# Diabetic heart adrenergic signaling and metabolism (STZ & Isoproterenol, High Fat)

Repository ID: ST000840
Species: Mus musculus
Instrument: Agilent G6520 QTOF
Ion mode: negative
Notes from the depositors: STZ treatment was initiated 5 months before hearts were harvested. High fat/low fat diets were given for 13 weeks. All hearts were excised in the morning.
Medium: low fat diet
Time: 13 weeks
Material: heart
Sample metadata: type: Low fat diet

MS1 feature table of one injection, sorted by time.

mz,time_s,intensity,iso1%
820.521,165,1.1e3,-
411.091,165,1.1e3,-
872.518,165,9.6e2,-
630.345,165,8.3e2,-
283.096,166,1.4e3,-
492.283,166,9.4e2,-
839.511,166,8.7e2,-
590.320,166,8.4e2,-
854.487,167,1.8e3,-
401.086,167,1.4e3,-
819.590,167,1.3e3,-
495.099,167,1.3e3,-
289.047,167,1.1e3,-
200.045,168,2.6e3,-
141.009,168,1.0e3,-
828.472,168,9.9e2,-
146.019,168,9.6e2,-
110.018,169,3.7e3,-
599.208,169,2.5e3,-
886.491,169,8.4e2,-
640.174,170,1.8e3,38
794.502,170,1.8e3,-
152.027,170,1.0e3,-
1019.569,170,1.0e3,63
465.118,170,9.9e2,-
795.530,170,9.5e2,-
598.188,171,3.0e3,-
600.198,171,2.7e3,39
552.287,171,1.4e3,40
271.087,171,1.3e3,-
583.354,171,1.2e3,-
578.315,171,1.1e3,-
548.261,171,1.1e3,-
265.030,171,9.2e2,-
302.051,172,3.1e3,-
326.094,172,2.5e3,-
285.086,172,2.1e3,25
558.301,172,1.5e3,-
304.047,172,1.2e3,-
604.195,172,1.1e3,-
